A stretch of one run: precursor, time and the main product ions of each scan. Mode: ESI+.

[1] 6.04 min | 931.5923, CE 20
```
(494.332, 2)
(496.348, 100)
(497.352, 25)
(498.352, 4)
(520.350, 3)
(522.364, 10)
(523.366, 3)
(524.379, 17)
(525.385, 4)
```

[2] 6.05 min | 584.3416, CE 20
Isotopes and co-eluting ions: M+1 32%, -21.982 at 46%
```
(104.111, 60)
(184.079, 53)
(355.271, 72)
(356.274, 20)
(357.285, 100)
(358.290, 21)
(373.281, 76)
(374.285, 24)
(524.375, 40)
(525.380, 26)
(566.333, 61)
(568.351, 29)
(584.345, 50)
```

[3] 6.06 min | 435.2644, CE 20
```
(81.074, 25)
(95.089, 30)
(98.987, 30)
(135.121, 20)
(155.014, 100)
(173.025, 23)
(263.242, 53)
(266.291, 20)
(337.280, 91)
(339.296, 98)
(417.246, 38)
(419.261, 49)
```

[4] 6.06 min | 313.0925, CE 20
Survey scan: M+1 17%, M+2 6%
```
(108.048, 10)
(130.054, 32)
(140.021, 86)
(166.037, 63)
(182.031, 34)
(194.031, 10)
(208.048, 100)
(209.051, 14)
(225.075, 14)
(253.070, 10)
(271.081, 43)
(295.081, 11)
(313.091, 26)
```

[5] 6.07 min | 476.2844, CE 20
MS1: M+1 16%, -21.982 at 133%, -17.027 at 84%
```
(81.073, 18)
(91.058, 10)
(95.088, 16)
(98.987, 59)
(104.111, 24)
(105.074, 13)
(109.105, 8)
(119.089, 20)
(121.105, 10)
(129.059, 12)
(131.089, 9)
(133.105, 13)
(135.120, 11)
(147.121, 10)
(149.101, 9)
(155.015, 36)
(171.122, 9)
(173.026, 61)
(175.154, 12)
(189.168, 20)
(203.184, 19)
(245.233, 13)
(269.232, 48)
(270.235, 11)
(287.243, 100)
(288.246, 24)
(289.259, 15)
(339.295, 9)
(361.281, 71)
(362.284, 20)
(363.293, 22)
(441.246, 37)
(442.251, 16)
(443.261, 9)
(459.260, 34)
(460.259, 13)
```

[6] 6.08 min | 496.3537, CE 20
```
(86.100, 3)
(104.110, 54)
(105.114, 3)
(125.004, 1)
(184.078, 100)
(185.082, 5)
(258.116, 2)
(313.280, 1)
(478.338, 4)
(479.340, 1)
(494.332, 1)
(496.348, 80)
```

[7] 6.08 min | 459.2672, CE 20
```
(98.988, 55)
(173.027, 53)
(287.243, 97)
(342.314, 70)
(361.282, 100)
(422.280, 83)
```

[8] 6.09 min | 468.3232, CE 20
```
(86.099, 4)
(104.110, 55)
(105.114, 3)
(155.016, 3)
(184.078, 61)
(185.081, 3)
(313.278, 7)
(393.246, 5)
(414.309, 3)
(450.308, 6)
(466.340, 5)
(468.316, 100)
```

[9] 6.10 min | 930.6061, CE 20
```
(494.331, 2)
(496.348, 100)
(497.351, 25)
(498.356, 3)
(520.349, 3)
(522.363, 12)
(523.367, 3)
(524.379, 13)
(525.383, 3)
```

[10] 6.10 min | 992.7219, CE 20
```
(104.110, 10)
(184.078, 11)
(496.347, 100)
(497.352, 24)
(498.352, 5)
(510.367, 4)
(599.449, 11)
(989.674, 23)
(990.670, 18)
```

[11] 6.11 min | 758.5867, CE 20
```
(184.078, 93)
(758.582, 100)
```

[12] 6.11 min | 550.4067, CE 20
```
(104.111, 92)
(184.078, 100)
(496.350, 50)
(548.379, 77)
```

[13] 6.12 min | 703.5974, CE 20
```
(184.078, 100)
(185.082, 7)
(685.433, 7)
(701.567, 14)
```

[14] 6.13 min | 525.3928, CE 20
```
(86.100, 3)
(104.110, 67)
(105.114, 5)
(125.004, 1)
(184.078, 100)
(185.082, 7)
(258.116, 2)
(341.311, 1)
(506.369, 5)
(507.372, 2)
(522.364, 5)
(523.367, 14)
```

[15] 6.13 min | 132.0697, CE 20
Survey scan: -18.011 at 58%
```
(72.047, 24)
(73.067, 100)
```

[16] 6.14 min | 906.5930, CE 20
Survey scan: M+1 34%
```
(494.330, 2)
(496.348, 100)
(497.351, 27)
(498.353, 5)
```

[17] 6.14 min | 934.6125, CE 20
```
(104.111, 1)
(496.348, 100)
(497.350, 38)
(498.355, 9)
(499.358, 1)
(522.363, 15)
(523.367, 6)
(524.378, 34)
(525.383, 11)
(526.383, 2)
```

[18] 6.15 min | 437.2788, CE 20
```
(81.073, 20)
(98.988, 32)
(155.015, 100)
(173.025, 20)
(263.243, 20)
(265.259, 21)
(337.280, 60)
(338.285, 25)
(339.295, 79)
(340.301, 23)
(417.249, 25)
(419.260, 41)
```

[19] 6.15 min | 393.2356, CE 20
```
(71.088, 14)
(81.073, 13)
(98.987, 14)
(155.015, 100)
(239.243, 22)
```

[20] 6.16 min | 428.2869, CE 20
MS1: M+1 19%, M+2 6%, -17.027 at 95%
```
(69.072, 3)
(71.088, 10)
(81.074, 4)
(83.088, 8)
(85.104, 4)
(95.089, 8)
(97.105, 3)
(98.988, 13)
(109.105, 6)
(113.136, 2)
(123.121, 3)
(155.015, 49)
(173.026, 9)
(237.228, 2)
(239.242, 10)
(240.245, 2)
(311.265, 7)
(312.267, 2)
(313.280, 100)
(314.283, 19)
(315.283, 3)
(391.231, 7)
(392.234, 3)
(393.247, 89)
(394.249, 18)
(395.254, 3)
```

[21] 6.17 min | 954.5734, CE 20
```
(494.336, 2)
(496.349, 100)
(497.351, 25)
(498.353, 6)
(520.348, 5)
(521.351, 1)
(522.364, 16)
(523.368, 5)
(524.381, 15)
(525.385, 2)
(544.348, 2)
```

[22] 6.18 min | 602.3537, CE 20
```
(141.022, 15)
(337.258, 14)
(341.311, 54)
(342.315, 12)
(355.269, 75)
(356.272, 22)
(373.281, 100)
(374.283, 24)
(391.289, 29)
(392.292, 14)
(409.302, 11)
(549.314, 13)
(567.325, 12)
(583.334, 17)
(585.334, 13)
(602.362, 20)
```

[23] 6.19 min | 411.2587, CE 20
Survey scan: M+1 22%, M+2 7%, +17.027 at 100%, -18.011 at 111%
```
(95.089, 20)
(98.988, 25)
(155.015, 76)
(184.076, 24)
(313.281, 100)
(393.247, 44)
```

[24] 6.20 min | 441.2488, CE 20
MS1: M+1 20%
```
(155.015, 100)
```

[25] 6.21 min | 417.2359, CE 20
```
(155.015, 100)
```

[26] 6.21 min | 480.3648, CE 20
```
(86.099, 8)
(98.988, 2)
(104.111, 100)
(105.113, 3)
(125.004, 4)
(155.015, 2)
(173.024, 2)
(181.030, 3)
(184.078, 34)
(240.106, 3)
(289.255, 2)
(339.295, 3)
(341.311, 6)
(363.296, 5)
(464.321, 5)
```

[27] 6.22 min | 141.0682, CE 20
```
(141.072, 100)
```

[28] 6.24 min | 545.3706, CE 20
```
(86.099, 6)
(104.111, 88)
(105.114, 5)
(184.079, 100)
(185.082, 4)
(526.340, 5)
```

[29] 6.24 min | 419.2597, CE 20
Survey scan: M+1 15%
```
(155.015, 100)
```

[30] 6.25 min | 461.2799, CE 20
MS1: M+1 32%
```
(361.283, 100)
```

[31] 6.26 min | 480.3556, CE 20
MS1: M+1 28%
```
(86.100, 6)
(104.111, 100)
(105.114, 5)
(125.004, 3)
(184.079, 29)
(240.107, 3)
(289.259, 3)
(339.298, 4)
(341.314, 7)
(363.295, 6)
(443.262, 2)
(464.321, 2)
(478.339, 2)
(480.353, 52)
```

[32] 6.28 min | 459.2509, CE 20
```
(98.988, 61)
(155.015, 64)
(287.242, 100)
(342.316, 70)
(361.281, 67)
(459.257, 83)
```

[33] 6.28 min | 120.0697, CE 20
```
(120.069, 100)
```

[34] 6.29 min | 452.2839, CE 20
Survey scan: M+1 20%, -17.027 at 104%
```
(67.057, 5)
(69.072, 4)
(81.073, 9)
(83.089, 7)
(95.088, 18)
(97.105, 8)
(98.988, 26)
(109.105, 15)
(121.105, 8)
(123.121, 8)
(137.135, 4)
(155.015, 85)
(156.019, 5)
(165.168, 4)
(173.026, 26)
(245.232, 10)
(246.235, 4)
(247.249, 5)
(263.243, 39)
(264.247, 6)
(265.258, 13)
(313.281, 11)
(337.280, 100)
(338.284, 25)
(339.295, 88)
(340.300, 14)
(341.315, 9)
(417.247, 51)
(418.253, 11)
(419.262, 56)
(420.266, 12)
(421.276, 5)
(435.260, 5)
(437.277, 4)
```

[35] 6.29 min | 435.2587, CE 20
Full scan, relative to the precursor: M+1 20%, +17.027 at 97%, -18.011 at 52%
```
(98.989, 46)
(155.015, 97)
(263.242, 46)
(265.259, 33)
(337.281, 100)
(338.286, 31)
(339.296, 86)
(417.247, 39)
(419.261, 59)
```

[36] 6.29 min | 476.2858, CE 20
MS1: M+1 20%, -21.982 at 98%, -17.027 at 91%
```
(81.073, 14)
(93.074, 11)
(95.089, 11)
(98.988, 60)
(104.111, 24)
(105.073, 13)
(107.089, 11)
(109.106, 9)
(119.090, 16)
(121.105, 12)
(131.088, 10)
(133.105, 13)
(147.120, 9)
(155.015, 32)
(173.026, 55)
(184.076, 11)
(187.153, 9)
(189.169, 13)
(203.185, 23)
(245.230, 14)
(259.245, 10)
(269.231, 48)
(287.243, 100)
(288.247, 18)
(289.256, 16)
(361.280, 99)
(362.284, 18)
(363.294, 32)
(364.302, 9)
(441.245, 34)
(442.253, 9)
(443.265, 14)
(459.256, 37)
(460.261, 13)
```

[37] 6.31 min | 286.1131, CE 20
```
(112.054, 78)
(154.067, 100)
```

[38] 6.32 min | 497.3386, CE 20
```
(86.100, 3)
(104.111, 57)
(105.114, 3)
(125.004, 1)
(184.078, 100)
(185.082, 5)
(258.116, 2)
(313.281, 2)
(478.337, 4)
(479.340, 1)
```

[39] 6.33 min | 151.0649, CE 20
```
(151.065, 100)
```

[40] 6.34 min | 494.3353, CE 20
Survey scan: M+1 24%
```
(86.100, 3)
(104.110, 58)
(105.114, 3)
(125.004, 1)
(184.078, 100)
(185.081, 4)
(258.116, 2)
(313.280, 1)
(478.337, 5)
(479.340, 1)
(494.332, 1)
```

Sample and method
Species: Homo sapiens
Instrument: Bruker Impact II QqTOF
Preparation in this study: Serum extracted with methanol and methyl tert-butyl ether, polar phase reconstituted in acetonitrile/water; HILIC (SeQuant ZIC-pHILIC) LC-MS/MS on Bruker Impact II QqTOF, data-dependent acquisition, positive mode.
Method: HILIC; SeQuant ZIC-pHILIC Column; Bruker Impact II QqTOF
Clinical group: compensated NAFLD-related cirrhosis
Material: serum
This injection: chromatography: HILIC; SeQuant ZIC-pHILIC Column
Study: Cirrhosis-related metabolomics study
